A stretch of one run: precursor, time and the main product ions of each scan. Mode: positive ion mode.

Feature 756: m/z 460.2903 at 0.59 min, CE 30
[59.8874, 58]
[72.0841, 55]
[78.0523, 52]
[88.1120, 100]
[102.1276, 92]
[172.1325, 64]
[312.6930, 61]
[337.0058, 57]

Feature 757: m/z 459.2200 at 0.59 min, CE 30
[123.0420, 100]
[256.1618, 76]
[285.0584, 67]
[325.3488, 69]
[392.7615, 62]

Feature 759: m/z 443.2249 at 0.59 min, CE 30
[63.9788, 80]
[161.7263, 78]
[216.2044, 100]
[251.6563, 95]

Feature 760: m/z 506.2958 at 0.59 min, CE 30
[67.2733, 23]
[88.1120, 100]
[97.0649, 44]
[117.5693, 25]
[126.3466, 26]

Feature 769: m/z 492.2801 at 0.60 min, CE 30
[72.0326, 27]
[88.1114, 70]
[91.9370, 33]
[97.0649, 48]
[99.0438, 44]
[101.0595, 36]
[107.8616, 29]
[113.0598, 38]
[187.7834, 33]
[363.1713, 100]
[419.2370, 44]

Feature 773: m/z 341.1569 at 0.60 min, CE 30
[63.5295, 50]
[123.0805, 64]
[202.2913, 58]
[213.9363, 50]
[278.5528, 55]
[341.1545, 100]

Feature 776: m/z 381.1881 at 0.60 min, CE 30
[120.0438, 100]
[129.1672, 69]
[314.3554, 67]
[381.1909, 82]

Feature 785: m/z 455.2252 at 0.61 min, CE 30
[51.0537, 100]
[72.0124, 83]
[104.8948, 88]
[142.8904, 100]
[186.9890, 84]
[187.9417, 85]
[274.1534, 96]
[280.1344, 95]
[322.1496, 94]
[326.0082, 84]
[326.2272, 96]
[340.8603, 91]
[352.6860, 84]
[416.2085, 91]

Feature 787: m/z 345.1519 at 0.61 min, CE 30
[75.9095, 52]
[88.1121, 82]
[89.0596, 100]
[148.1937, 47]
[202.2491, 44]
[218.9199, 43]

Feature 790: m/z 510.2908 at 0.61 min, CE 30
[79.0866, 77]
[88.1119, 100]
[136.9849, 74]
[198.9745, 69]
[201.1009, 72]
[210.1344, 81]
[223.2048, 73]
[483.7244, 73]

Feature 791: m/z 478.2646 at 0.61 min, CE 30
[88.1124, 63]
[99.0442, 100]
[113.0598, 59]
[115.0754, 55]
[213.9923, 40]
[441.4666, 39]

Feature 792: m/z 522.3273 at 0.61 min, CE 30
[57.0303, 55]
[88.1124, 97]
[97.0645, 63]
[99.9742, 58]
[101.0597, 85]
[113.0603, 100]
[323.6868, 56]

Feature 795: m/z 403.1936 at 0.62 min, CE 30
[88.1122, 100]
[170.6526, 55]
[216.9149, 53]
[378.1512, 53]

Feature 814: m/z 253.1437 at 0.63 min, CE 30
[85.9873, 62]
[109.1010, 81]
[135.1173, 91]
[137.0962, 100]
[149.0962, 63]
[189.1267, 68]
[193.1226, 89]
[193.1581, 64]
[235.1345, 72]

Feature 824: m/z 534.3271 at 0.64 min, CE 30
[88.1120, 100]
[89.0595, 91]
[99.0436, 77]
[113.0592, 71]
[115.0758, 45]
[123.0805, 45]
[133.0858, 56]
[343.9579, 44]

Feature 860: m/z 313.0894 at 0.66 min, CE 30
[60.0809, 12]
[78.8715, 12]
[81.9739, 11]
[90.0993, 11]
[109.1012, 16]
[155.0319, 25]
[159.0656, 28]
[169.8649, 12]
[181.0470, 15]
[200.7852, 12]
[213.0983, 27]
[224.1367, 13]
[313.0899, 100]

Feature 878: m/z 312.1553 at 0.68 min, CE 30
[60.0808, 45]
[198.0854, 15]
[224.1361, 14]
[312.1537, 100]

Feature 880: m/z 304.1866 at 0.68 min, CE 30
[60.0807, 100]
[68.9506, 15]
[102.1278, 51]
[198.1241, 60]

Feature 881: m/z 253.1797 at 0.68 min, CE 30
[116.1430, 69]
[235.2164, 100]

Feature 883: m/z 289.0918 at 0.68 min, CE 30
[60.0808, 86]
[102.0913, 57]
[102.1280, 72]
[106.0864, 100]
[116.0704, 73]
[118.0863, 65]
[145.0500, 82]
[189.0763, 87]

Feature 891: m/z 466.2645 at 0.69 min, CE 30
[123.1169, 27]
[131.0587, 16]
[184.0740, 19]
[195.1493, 17]
[196.0734, 21]
[253.1296, 100]
[384.8113, 16]

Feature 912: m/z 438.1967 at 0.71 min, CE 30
[60.0807, 1]
[77.0944, 1]
[190.0835, 1]
[202.1801, 1]
[266.2477, 1]
[438.1960, 100]

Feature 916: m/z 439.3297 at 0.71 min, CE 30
[68.9400, 7]
[90.0901, 7]
[119.0855, 13]
[166.8407, 6]
[202.1798, 100]
[202.2023, 7]
[342.9991, 6]

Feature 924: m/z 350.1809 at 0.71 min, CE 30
[60.0807, 100]
[104.9921, 42]
[186.9956, 28]

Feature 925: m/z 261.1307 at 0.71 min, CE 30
[57.9181, 2]
[91.8900, 2]
[96.9212, 11]
[104.1315, 2]
[261.1316, 100]

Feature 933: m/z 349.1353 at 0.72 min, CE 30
[59.9074, 5]
[60.0807, 18]
[62.9815, 7]
[120.9354, 5]
[267.0581, 24]
[349.1344, 100]

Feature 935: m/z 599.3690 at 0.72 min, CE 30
[94.9546, 4]
[107.1379, 3]
[167.1552, 6]
[184.0726, 4]
[185.1292, 14]
[185.1647, 100]
[216.0387, 4]
[461.6989, 3]
[467.3497, 4]

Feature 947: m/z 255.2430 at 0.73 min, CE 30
[61.9651, 6]
[69.0698, 8]
[104.9924, 19]
[123.1165, 10]
[127.1118, 9]
[154.1224, 8]
[237.1932, 10]
[238.2195, 8]
[255.2438, 100]

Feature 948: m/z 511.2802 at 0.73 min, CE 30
[54.6583, 4]
[80.0003, 4]
[97.0758, 100]
[106.6058, 4]
[315.9486, 4]

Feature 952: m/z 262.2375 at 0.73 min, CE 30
[98.9191, 30]
[102.0913, 63]
[104.9924, 91]
[116.0706, 97]
[132.1387, 75]
[198.1236, 46]
[230.1505, 83]
[262.2349, 100]

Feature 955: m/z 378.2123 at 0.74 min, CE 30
[58.9707, 44]
[60.0806, 100]
[66.0119, 52]
[97.0650, 47]
[113.0595, 65]
[161.0141, 49]
[378.2146, 94]

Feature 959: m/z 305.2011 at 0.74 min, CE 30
[51.6538, 3]
[80.0280, 4]
[81.3633, 3]
[305.2019, 100]

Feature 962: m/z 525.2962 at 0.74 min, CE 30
[106.0294, 14]
[111.0915, 100]
[252.1310, 22]
[525.2975, 40]

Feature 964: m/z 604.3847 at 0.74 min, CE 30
[184.0739, 65]
[190.1803, 100]
[425.4868, 30]
[604.3788, 43]

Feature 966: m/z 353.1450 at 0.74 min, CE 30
[93.0737, 7]
[107.0768, 7]
[148.0913, 7]
[196.0720, 8]
[213.0983, 16]
[253.1294, 30]
[353.1447, 100]

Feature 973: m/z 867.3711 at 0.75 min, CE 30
[184.0734, 3]
[453.1670, 100]
[454.1727, 4]

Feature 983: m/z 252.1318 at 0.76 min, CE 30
[89.0597, 2]
[252.1323, 100]

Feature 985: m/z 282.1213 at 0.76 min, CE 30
[60.0808, 47]
[83.0910, 30]
[94.0654, 31]
[104.9924, 84]
[120.0440, 38]
[129.0908, 32]
[136.0838, 54]
[282.1203, 100]

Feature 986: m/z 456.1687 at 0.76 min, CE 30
[102.0911, 15]
[102.1278, 10]
[103.0808, 7]
[184.1691, 11]
[329.3362, 8]
[350.3021, 8]
[456.1699, 100]

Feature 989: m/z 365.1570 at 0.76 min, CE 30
[69.8839, 16]
[81.0697, 18]
[91.9996, 16]
[102.0910, 18]
[104.9925, 20]
[123.1168, 19]
[127.8691, 15]
[283.0338, 37]
[357.7946, 18]
[365.1516, 100]

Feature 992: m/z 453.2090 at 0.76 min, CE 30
[52.9180, 90]
[77.9053, 80]
[299.2032, 100]

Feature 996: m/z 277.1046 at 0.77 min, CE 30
[149.0234, 100]
[151.9111, 66]
[171.1261, 81]
[194.7966, 62]
[227.8875, 65]

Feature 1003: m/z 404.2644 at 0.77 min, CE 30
[60.0808, 100]
[113.0602, 55]
[184.1693, 60]
[404.2675, 90]

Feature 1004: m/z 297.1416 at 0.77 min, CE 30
[79.9985, 36]
[133.0658, 41]
[136.0616, 100]
[279.2379, 49]

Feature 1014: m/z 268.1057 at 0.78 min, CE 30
[53.0310, 42]
[58.9807, 50]
[59.0492, 42]
[89.0595, 88]
[104.9924, 100]
[133.0864, 40]
[250.2168, 81]

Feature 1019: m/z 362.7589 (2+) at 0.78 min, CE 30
[102.0912, 41]
[123.1167, 19]
[140.1430, 7]
[171.1258, 6]
[202.1072, 17]
[212.1646, 12]
[234.1776, 5]
[292.6990, 4]
[312.7142, 26]
[313.2164, 10]
[341.2434, 8]
[362.7590, 100]
[541.3477, 24]
[585.3758, 11]

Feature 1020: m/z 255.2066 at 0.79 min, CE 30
[69.0701, 19]
[109.1013, 28]
[121.1009, 22]
[123.0801, 14]
[123.1162, 25]
[127.1115, 27]
[141.0905, 17]
[153.1268, 16]
[178.1599, 14]
[196.1719, 16]
[220.2070, 21]
[237.1982, 19]
[238.2167, 29]
[255.2077, 100]

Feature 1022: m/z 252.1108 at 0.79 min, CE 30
[59.0491, 100]
[81.8673, 57]
[89.0591, 79]
[95.0855, 43]
[97.0756, 64]
[121.0842, 62]
[123.0017, 52]
[234.1859, 59]
[234.2235, 82]

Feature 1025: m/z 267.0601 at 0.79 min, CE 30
[60.0806, 100]
[69.0698, 34]
[109.0649, 53]
[123.0797, 49]
[208.2060, 40]
[249.2321, 61]
[250.2166, 81]
[267.0605, 41]

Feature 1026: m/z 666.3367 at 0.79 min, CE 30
[184.0729, 80]
[185.0793, 11]
[252.1319, 100]
[381.1123, 8]
[437.1923, 34]
[471.9271, 9]
[617.6017, 9]

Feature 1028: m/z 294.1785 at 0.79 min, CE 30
[55.0179, 14]
[57.9021, 13]
[294.1776, 100]

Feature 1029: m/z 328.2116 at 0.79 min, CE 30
[72.0809, 47]
[131.8369, 24]
[328.2087, 100]

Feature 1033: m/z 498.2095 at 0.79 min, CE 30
[184.1694, 100]
[233.1145, 22]
[326.3933, 20]
[498.2114, 31]

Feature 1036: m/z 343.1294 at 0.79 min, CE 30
[88.1121, 66]
[94.9677, 44]
[102.0919, 48]
[123.1169, 63]
[201.1612, 82]
[260.1493, 62]
[343.1335, 100]

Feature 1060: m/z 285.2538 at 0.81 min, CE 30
[99.0802, 56]
[123.1168, 65]
[128.0711, 45]
[130.1225, 100]
[198.1255, 46]

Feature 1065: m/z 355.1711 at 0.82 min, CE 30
[128.0578, 100]
[184.1700, 97]
[198.8897, 88]
[219.0105, 88]
[253.1765, 78]

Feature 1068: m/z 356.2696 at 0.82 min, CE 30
[83.6330, 24]
[84.1722, 19]
[100.1126, 20]
[102.3923, 17]
[113.7802, 19]
[138.4870, 21]
[184.1696, 100]

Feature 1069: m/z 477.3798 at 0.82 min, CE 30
[89.7086, 8]
[102.1275, 100]
[119.0850, 11]
[204.2696, 9]

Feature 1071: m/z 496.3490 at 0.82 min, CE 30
[120.0809, 31]
[184.0740, 48]
[184.1702, 67]
[342.2268, 46]
[496.3496, 100]

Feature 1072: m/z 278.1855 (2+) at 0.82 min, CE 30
[99.0440, 13]
[115.0757, 12]
[123.1165, 40]
[140.1430, 15]
[149.0234, 19]
[159.0653, 23]
[171.1252, 100]
[171.6265, 23]
[202.1075, 15]
[216.1228, 45]
[258.1696, 50]
[259.1731, 10]
[278.1854, 69]
[397.3071, 13]

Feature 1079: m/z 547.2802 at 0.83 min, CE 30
[133.0759, 100]

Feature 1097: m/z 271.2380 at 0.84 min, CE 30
[50.9127, 29]
[58.0651, 100]
[99.0804, 45]
[109.1016, 40]
[111.0442, 37]
[115.0745, 31]
[123.1162, 57]
[127.0763, 32]
[127.1123, 98]
[139.1109, 36]
[153.1288, 32]

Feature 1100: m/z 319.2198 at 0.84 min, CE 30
[60.0809, 19]
[92.0674, 18]
[104.8695, 16]
[135.9840, 19]
[152.9228, 15]
[176.7817, 17]
[243.1338, 22]
[319.2214, 100]

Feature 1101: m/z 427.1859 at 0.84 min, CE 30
[70.0635, 14]
[118.0637, 16]
[119.1387, 13]
[120.0805, 100]
[166.0865, 22]
[184.0743, 21]
[213.0984, 56]
[410.1982, 16]

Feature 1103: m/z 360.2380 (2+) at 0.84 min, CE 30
[88.0756, 18]
[88.1118, 7]
[102.0911, 28]
[123.1168, 17]
[140.1434, 7]
[202.1075, 14]
[212.1642, 10]
[220.1175, 62]
[312.7141, 25]
[362.2487, 7]
[362.7589, 100]
[363.2616, 9]
[541.3493, 20]
[585.3743, 9]

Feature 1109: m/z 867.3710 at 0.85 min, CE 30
[184.0732, 11]
[453.1673, 100]
[454.1702, 5]

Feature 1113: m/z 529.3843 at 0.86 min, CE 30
[78.0027, 19]
[83.9872, 15]
[102.0910, 40]
[119.0853, 22]
[124.9638, 14]
[146.1174, 24]
[178.1629, 18]
[179.9064, 19]
[184.1701, 41]
[216.1259, 18]
[228.1970, 19]
[277.9164, 15]
[398.2934, 15]
[529.3883, 100]

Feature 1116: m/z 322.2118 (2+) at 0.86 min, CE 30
[68.0444, 25]
[85.4726, 25]
[102.0913, 77]
[111.0813, 24]
[119.2791, 28]
[121.2027, 28]
[123.1167, 46]
[193.1393, 63]
[202.1068, 31]
[204.5853, 24]
[215.1523, 60]
[272.1685, 46]
[322.2095, 100]
[434.9807, 29]

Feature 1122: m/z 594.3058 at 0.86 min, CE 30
[183.0915, 100]

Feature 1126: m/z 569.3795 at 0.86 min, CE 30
[67.0052, 14]
[72.0808, 21]
[123.1163, 15]
[162.8393, 14]
[172.8360, 16]
[184.0730, 19]
[212.0628, 12]
[247.1981, 17]
[298.2010, 42]
[362.7558, 37]
[437.3363, 31]
[569.3844, 100]

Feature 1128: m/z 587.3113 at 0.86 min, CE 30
[173.1072, 100]

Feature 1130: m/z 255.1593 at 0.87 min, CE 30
[83.0854, 56]
[107.0856, 60]
[109.1010, 77]
[111.0809, 58]
[121.1013, 92]
[123.1169, 100]
[125.0961, 47]
[127.1114, 46]
[135.1170, 89]
[137.1323, 43]
[139.1233, 46]
[153.1276, 85]
[195.1381, 62]
[255.1565, 72]

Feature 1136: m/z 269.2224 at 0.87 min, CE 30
[89.0597, 50]
[95.0852, 51]
[107.0850, 56]
[109.1010, 55]
[111.0806, 80]
[123.1167, 69]
[125.0956, 49]
[139.1108, 55]
[141.0918, 58]
[165.0917, 90]
[183.1031, 50]
[251.2020, 69]
[252.1899, 78]
[269.2251, 100]

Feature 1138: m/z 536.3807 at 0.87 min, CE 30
[97.9424, 15]
[120.9307, 13]
[184.0737, 31]
[184.1703, 49]
[209.0585, 24]
[355.9016, 15]
[436.2938, 19]
[536.3828, 100]

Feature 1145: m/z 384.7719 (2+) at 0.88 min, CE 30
[81.0699, 4]
[102.0912, 100]
[103.0945, 4]
[123.1166, 19]
[128.1067, 5]
[184.1693, 3]
[202.1073, 9]
[234.1774, 7]
[284.1855, 8]
[302.1958, 4]
[384.7721, 73]
[585.3743, 51]
[586.3770, 16]
[707.4869, 3]

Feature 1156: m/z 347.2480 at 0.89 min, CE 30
[105.0694, 1]
[113.0954, 1]
[184.1707, 1]
[243.1860, 1]
[275.1147, 1]
[347.2485, 100]

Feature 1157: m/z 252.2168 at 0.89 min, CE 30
[89.0597, 100]
[111.0804, 45]
[125.0969, 39]
[133.0871, 40]
[135.1163, 47]
[137.0967, 46]
[234.1878, 51]
[234.2211, 55]
[235.1706, 83]

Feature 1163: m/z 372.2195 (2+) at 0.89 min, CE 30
[81.0696, 32]
[88.1119, 71]
[102.0913, 100]
[123.1171, 96]
[159.0658, 34]
[199.1799, 52]
[215.1156, 42]
[216.1237, 77]
[265.1608, 89]
[288.3380, 26]
[360.1636, 35]
[446.2359, 51]
[512.3615, 28]
[561.2695, 25]

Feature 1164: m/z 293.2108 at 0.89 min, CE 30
[101.0265, 48]
[101.0595, 70]
[109.0652, 57]
[109.1018, 59]
[120.0806, 98]
[123.0806, 56]
[137.0959, 100]
[159.1178, 50]
[203.0275, 61]
[262.1260, 47]
[293.2124, 100]

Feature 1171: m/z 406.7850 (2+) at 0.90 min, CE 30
[102.0911, 84]
[123.1170, 25]
[127.9161, 7]
[146.1177, 26]
[196.8893, 9]
[215.1494, 8]
[256.1904, 13]
[340.8966, 7]
[356.7390, 14]
[357.2454, 8]
[400.4025, 7]
[406.7848, 100]
[629.4046, 50]
[630.4045, 10]

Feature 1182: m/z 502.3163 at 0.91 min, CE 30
[88.1119, 100]

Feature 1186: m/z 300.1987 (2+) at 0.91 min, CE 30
[81.0697, 7]
[102.0911, 73]
[123.1166, 52]
[159.0650, 15]
[193.1383, 100]
[193.6398, 19]
[202.1072, 16]
[216.1227, 60]
[234.1769, 7]
[300.1985, 72]
[302.1960, 43]
[345.2359, 7]
[416.2273, 25]
[424.3043, 7]

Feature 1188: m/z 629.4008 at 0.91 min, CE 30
[102.0914, 32]
[184.1701, 65]
[214.1809, 29]
[246.1337, 71]
[328.2130, 58]
[629.4063, 100]

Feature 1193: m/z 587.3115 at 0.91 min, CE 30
[173.1072, 100]
[174.1106, 42]

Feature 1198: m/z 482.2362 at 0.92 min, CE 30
[58.0650, 100]
[140.1434, 87]
[202.1076, 49]
[298.2033, 77]
[312.7121, 75]
[328.2114, 74]
[380.7818, 56]
[482.2397, 77]

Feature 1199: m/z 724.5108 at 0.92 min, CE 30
[102.0915, 18]
[105.1000, 7]
[140.1439, 9]
[184.0730, 85]
[184.1698, 29]
[197.2102, 8]
[341.2445, 21]
[385.2700, 14]
[423.3239, 8]
[669.4542, 8]
[719.0245, 8]
[719.1761, 8]
[724.5139, 100]

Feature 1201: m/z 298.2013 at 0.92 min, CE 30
[51.0055, 37]
[167.1423, 44]
[242.1390, 30]
[280.2263, 62]
[298.2034, 100]

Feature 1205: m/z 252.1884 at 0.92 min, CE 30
[83.0494, 100]
[182.9185, 79]

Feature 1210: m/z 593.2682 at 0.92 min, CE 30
[79.5784, 27]
[82.4042, 27]
[150.6353, 29]
[179.0639, 100]
[303.3533, 29]

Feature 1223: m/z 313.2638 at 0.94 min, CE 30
[74.9698, 6]
[110.9620, 6]
[139.1107, 8]
[220.1458, 6]
[277.1419, 38]
[313.2636, 100]

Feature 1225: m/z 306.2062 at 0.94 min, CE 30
[102.0911, 88]
[279.0645, 27]
[306.2082, 100]

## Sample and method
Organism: Caenorhabditis elegans
Mass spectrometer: Thermo Orbitrap ID-X Tribrid
Study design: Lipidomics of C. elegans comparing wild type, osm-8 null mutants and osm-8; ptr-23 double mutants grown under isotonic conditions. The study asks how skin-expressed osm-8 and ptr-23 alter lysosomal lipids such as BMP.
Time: day 1 adult
Genotype: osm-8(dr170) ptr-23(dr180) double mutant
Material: whole worms (day 1 adults)
Method: positive mode lipidomics, C18
Medium: NGM plates with OP50, 51 mM NaCl
Title: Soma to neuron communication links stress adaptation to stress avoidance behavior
